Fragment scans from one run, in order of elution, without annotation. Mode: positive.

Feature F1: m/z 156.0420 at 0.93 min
Product m/z	INTENSITY
56.9653	3
72.9374	60
73.9379	3
74.9379	2
90.9477	20
91.9479	1
102.9481	1
108.9583	3
113.9637	100
114.9656	6
115.9639	7
127.9792	3
131.9742	33
132.9764	3
133.9743	2
145.9899	2
156.0420	2

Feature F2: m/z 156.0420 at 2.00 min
Product m/z	INTENSITY
56.9652	5
72.9374	63
73.9378	3
74.9379	2
90.9476	21
91.9481	1
97.9914	1
108.9583	2
113.9636	100
114.9656	6
115.9639	6
127.9792	3
131.9742	32
132.9760	3
133.9743	2
145.9897	2
156.0419	3

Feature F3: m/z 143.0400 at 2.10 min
Product m/z	INTENSITY
56.9427	1
56.9652	3
60.9581	5
60.9869	3
70.0128	5
71.9521	2
72.9374	2
78.9972	5
79.0180	13
84.9597	100
86.0258	1
88.0231	5
97.0076	14
102.0129	7
102.0216	1
102.0338	1
102.9702	13
113.9633	2
118.9684	1
120.0235	75
120.9806	3
121.0272	1
125.9862	7
134.0389	4
143.0398	11

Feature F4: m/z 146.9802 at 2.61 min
Product m/z	INTENSITY
55.9349	1
62.9295	2
64.9276	24
64.9551	2
78.9972	1
88.9525	3
97.0076	5
105.9537	11
120.0235	3
121.9661	3
122.0192	5
122.9696	2
123.0228	4
123.9643	100
124.0149	18
124.9679	1
128.9506	6
130.0081	3
137.9799	4
142.0253	1
146.9803	23

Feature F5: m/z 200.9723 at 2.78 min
Product m/z	INTENSITY
55.9348	23
70.9581	11
72.9373	6
74.0967	5
75.0999	4
76.9283	4
84.9377	5
88.9684	16
90.9475	5
96.9374	3
102.9481	20
107.9503	7
113.9638	4
114.0546	4
114.9482	6
117.9594	15
125.9616	13
128.9507	80
131.0278	3
131.9745	7
132.9593	4
135.9450	31
135.9690	4
137.9640	22
146.9614	41
153.9586	37
155.9745	100
156.9826	6
158.9611	32
159.9459	16
160.9769	3
169.9773	17
176.9807	15
177.9563	75
178.9909	13
200.9731	39

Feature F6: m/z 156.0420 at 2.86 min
Product m/z	INTENSITY
56.9653	8
72.9374	62
73.9378	3
74.9379	2
90.9477	20
97.9913	3
104.9632	1
108.9583	3
113.9637	100
114.9656	6
115.9639	5
127.9793	3
131.9742	31
132.9767	3
133.9743	1
145.9899	2
156.0419	2

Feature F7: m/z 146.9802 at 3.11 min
Product m/z	INTENSITY
62.9296	1
64.9276	24
64.9550	3
78.9971	1
88.9525	2
97.0075	4
105.9537	10
120.0233	2
121.9661	3
122.0192	6
122.9696	2
123.0225	3
123.9643	100
124.0149	19
124.9677	2
128.9506	3
130.0082	1
133.9599	1
137.9796	3
142.0254	1
145.0357	1
146.9802	25

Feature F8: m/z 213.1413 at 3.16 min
Product m/z	INTENSITY
53.0390	2
65.0703	1
84.9598	16
88.0757	13
88.9523	3
90.9031	17
95.0491	2
123.9079	2
125.9861	3
129.0476	7
130.9578	2
131.0269	1
131.9298	77
141.0005	18
143.9969	3
145.0424	13
149.9404	100
158.0272	7
163.9564	6
167.9512	6
172.9564	40
179.1013	2
195.1307	7
207.1548	1
207.1774	1
213.1413	31

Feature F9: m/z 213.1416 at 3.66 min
Product m/z	INTENSITY
53.0390	2
57.0703	1
63.9953	1
84.9598	17
88.0756	10
88.9525	3
90.9031	14
95.0491	2
102.9699	1
125.9863	3
129.0476	11
130.9322	1
130.9581	6
131.9297	76
141.0002	14
143.9966	3
145.0429	12
148.9685	8
149.9403	100
158.0270	7
163.9560	2
167.9505	2
171.9846	2
172.9565	41
179.1000	3
195.1315	6
197.1101	6
213.1415	41

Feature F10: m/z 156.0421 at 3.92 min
Product m/z	INTENSITY
56.9653	11
72.9374	64
73.9377	3
74.9313	2
74.9379	2
90.9476	20
91.9480	1
97.9913	3
104.9630	1
108.9582	3
113.9636	100
114.9658	6
115.9639	6
116.0021	1
127.9792	3
131.9742	31
132.9763	3
133.9746	1
145.9897	2
156.0423	2

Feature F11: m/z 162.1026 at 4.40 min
Product m/z	INTENSITY
80.9316	5
80.9452	7
82.0139	27
98.9418	1
98.9555	2
100.0243	100
105.0335	2
114.0400	3
116.9662	9
118.0348	28
121.0646	1
121.9578	26
122.0711	1
123.0402	29
139.9821	26
140.0297	10
140.9722	4
140.9817	2
141.0506	9
162.1027	4

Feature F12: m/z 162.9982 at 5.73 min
Product m/z	INTENSITY
80.9312	10
80.9452	3
82.0140	26
90.9477	1
95.0606	1
96.0713	1
98.9417	2
100.0243	100
105.0334	2
113.9638	11
114.0396	2
116.9663	3
118.0349	35
121.0642	2
121.9577	72
122.0710	2
123.0403	33
123.0790	3
131.9736	2
139.9684	12
139.9819	20
140.0297	16
140.9724	13
141.0509	11
145.0391	1
154.9907	2

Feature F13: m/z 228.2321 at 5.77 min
Product m/z	INTENSITY
116.9510	6
117.9595	5
142.9915	5
163.9403	22
228.2324	100

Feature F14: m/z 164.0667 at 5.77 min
Product m/z	INTENSITY
83.9299	2
84.9379	1
84.9598	100
102.0220	1
102.9481	1
102.9703	12
120.9808	3
124.0869	3
125.0821	1
125.9642	2
125.9862	10
142.9669	14
143.9659	1
143.9968	6

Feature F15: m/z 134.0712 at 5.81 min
Product m/z	INTENSITY
60.9435	3
62.0243	13
71.0294	75
78.0372	4
80.0347	7
81.9961	4
88.0217	6
89.0020	12
90.0007	100
91.0006	30
94.0451	41
94.0652	6
97.0085	7
98.0071	3
99.0060	36
100.0056	12
101.0112	14
106.0659	4
107.0491	5
107.0855	5
113.0170	26
114.0165	15
115.9635	5
117.9594	6
119.9570	21
121.9569	6
130.9593	3
134.0711	72

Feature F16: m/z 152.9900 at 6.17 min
Product m/z	INTENSITY
70.9421	61
70.9582	15
71.9405	11
71.9521	15
79.9969	2
88.0043	26
88.9524	18
88.9684	4
89.0020	20
90.0010	2
95.0121	2
96.0098	2
97.0095	10
98.0072	8
100.0145	4
101.0112	3
106.9629	2
110.0715	3
111.0202	25
111.0664	2
111.9683	100
112.0179	18
112.9665	12
112.9788	2
113.9637	2
115.9642	7
117.9596	4
124.0869	2
125.9841	4
129.9789	26
130.9772	2
133.9743	3
135.9700	3
138.9799	2
140.9751	2
143.9944	2

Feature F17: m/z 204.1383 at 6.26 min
Product m/z	INTENSITY
72.9374	7
90.9475	3
113.9637	100
121.9577	9
127.9794	3
131.9743	30
139.9819	2
145.9898	2
154.9902	26
204.1387	21

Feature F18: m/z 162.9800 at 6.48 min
Product m/z	INTENSITY
56.9967	1
68.0441	1
75.0116	1
80.9314	15
80.9864	1
82.0139	25
98.9413	3
100.0243	100
105.0337	1
113.9636	7
114.0397	2
116.9656	1
118.0348	26
121.0647	2
121.9578	76
122.0713	9
123.0402	30
123.0794	3
132.0502	2
135.0915	1
136.0860	2
139.9688	11
139.9813	11
140.0295	7
140.9724	9
141.0508	9
145.0392	3
154.9905	2

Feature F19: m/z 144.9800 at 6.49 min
Product m/z	INTENSITY
62.9294	23
81.0144	3
103.9555	14
121.9661	100
122.0191	5
122.9697	1
131.9615	1
135.9817	3
144.9820	20

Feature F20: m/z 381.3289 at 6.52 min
Product m/z	INTENSITY
53.0349	6
56.9441	6
65.0115	6
84.9595	8
86.8785	6
124.9332	7
129.0479	30
136.1312	8
141.8282	7
145.0425	27
164.0312	8
210.7526	8
240.9122	10
381.3295	100

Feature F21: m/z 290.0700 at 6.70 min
Product m/z	INTENSITY
84.9594	7
100.8597	6
115.1481	6
122.1616	6
125.9976	12
163.0179	10
166.9696	10
265.0432	30
267.0581	100
290.0742	59

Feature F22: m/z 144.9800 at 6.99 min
Product m/z	INTENSITY
62.9294	23
81.0144	1
103.9555	17
121.9660	100
122.0190	2
122.9697	1
131.9615	2
135.9817	2
144.9820	17

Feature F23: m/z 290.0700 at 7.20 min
Product m/z	INTENSITY
86.8891	5
125.9972	10
149.0144	7
150.9927	8
163.0184	10
166.9697	7
222.0012	10
222.7557	5
265.0429	33
267.0585	100
290.0741	51

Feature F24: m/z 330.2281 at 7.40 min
Product m/z	INTENSITY
50.0295	2
50.9825	2
66.9999	2
131.8738	3
137.0081	4
153.0037	25
155.0193	18
171.0139	100
194.0300	10
221.1023	6
223.1187	4
239.1124	32
242.8163	4
262.1283	4
266.8722	3
307.2117	14

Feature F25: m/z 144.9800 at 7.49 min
Product m/z	INTENSITY
62.9294	22
103.9555	19
121.9660	100
122.9695	1
131.9616	2
135.9818	2
144.9821	16

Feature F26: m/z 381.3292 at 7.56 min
Product m/z	INTENSITY
129.0475	15
129.9455	2
131.0268	2
142.8901	2
145.0422	17
150.0599	2
193.1432	2
363.3195	5
365.2977	3
381.3296	100

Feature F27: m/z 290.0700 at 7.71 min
Product m/z	INTENSITY
121.9658	4
125.9977	8
139.9227	7
149.0145	4
150.9921	5
151.1233	7
163.0178	20
166.9702	5
222.0008	5
265.0424	28
267.0583	100
290.0741	37

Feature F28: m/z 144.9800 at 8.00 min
Product m/z	INTENSITY
62.9294	22
103.9555	21
121.9660	100
122.9696	1
131.9616	2
135.9817	1
144.9820	15

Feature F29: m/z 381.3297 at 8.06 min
Product m/z	INTENSITY
65.0817	2
66.0795	1
80.9480	2
129.0478	19
131.0274	3
145.0427	18
272.7425	2
334.8948	2
363.3193	8
381.3294	100

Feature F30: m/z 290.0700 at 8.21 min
Product m/z	INTENSITY
71.0200	4
80.9483	4
120.1030	4
121.0282	4
125.9971	16
139.9231	4
150.9930	6
151.1229	4
163.0178	14
166.9701	6
177.1334	4
197.2251	4
222.0014	8
242.2505	4
262.1658	4
265.0436	33
267.0316	7
267.0584	100
281.0728	5
288.0560	4
290.0737	43

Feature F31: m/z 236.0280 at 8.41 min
Product m/z	INTENSITY
91.0399	6
136.0869	7
194.1282	7
195.0889	7
213.0115	100
236.0278	37

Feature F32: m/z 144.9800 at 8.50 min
Product m/z	INTENSITY
62.9294	22
103.9555	24
121.9660	100
122.9695	1
131.9616	2
135.9817	1
144.9820	14

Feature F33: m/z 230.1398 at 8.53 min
Product m/z	INTENSITY
57.0703	3
148.0866	37
189.1136	9
211.1265	8
230.1417	100

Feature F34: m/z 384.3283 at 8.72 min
Product m/z	INTENSITY
77.1027	2
80.9480	11
92.0524	13
219.8687	3
239.8500	2
246.7846	2
338.3400	2
384.3293	100

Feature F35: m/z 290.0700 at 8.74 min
Product m/z	INTENSITY
121.9661	13
125.9972	14
139.9225	11
144.9825	5
149.0134	5
150.9931	6
151.1230	5
163.0180	13
166.9698	10
222.0011	6
226.8966	3
265.0414	22
267.0587	100
281.0725	3

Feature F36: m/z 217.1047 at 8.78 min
Product m/z	INTENSITY
50.9892	1
74.0965	1
80.9477	3
92.8997	1
94.8995	2
101.0504	1
116.9718	2
118.9672	1
133.9297	11
134.0710	1
134.9263	2
135.0657	1
135.9264	32
148.0868	1
151.9401	18
152.9388	5
152.9639	3
153.9369	42
167.9529	1
171.9473	4
174.9558	7
175.0977	5
175.9559	3
176.0806	3
176.1178	2
176.9528	19
217.1046	100

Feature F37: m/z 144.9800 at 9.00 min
Product m/z	INTENSITY
62.9295	23
103.9556	25
121.9661	100
122.9697	1
131.9617	2
135.9819	1
144.9821	15

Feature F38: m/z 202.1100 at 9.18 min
Product m/z	INTENSITY
57.9977	1
65.9003	1
70.9422	7
75.0584	2
100.0919	2
111.9683	100
119.9569	17
120.0557	3
121.0632	2
121.0761	2
125.9837	2
128.9601	2
129.9790	32
132.9693	2
133.0762	3
134.0709	2
137.9678	6
145.0146	2
152.9949	30
160.0874	7
160.9839	4
161.0708	4
161.0825	7
161.1075	4
162.0665	2
162.0902	3
162.1025	3
175.0982	4
202.1101	19

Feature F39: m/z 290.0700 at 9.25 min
Product m/z	INTENSITY
55.0265	3
78.9780	3
90.9461	4
121.9662	35
124.0834	4
125.9977	15
144.9823	5
149.0140	6
150.9928	4
163.0178	7
166.9707	9
221.9995	5
265.0427	31
267.0584	100
290.0743	53

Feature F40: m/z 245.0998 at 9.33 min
Product m/z	INTENSITY
61.0676	4
62.0465	4
92.9833	5
102.9432	4
122.0718	5
163.0977	6
204.0763	8
245.0996	100

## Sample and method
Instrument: Q Exactive
This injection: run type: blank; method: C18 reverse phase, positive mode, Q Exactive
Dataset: ONR Primary - plasma
Repository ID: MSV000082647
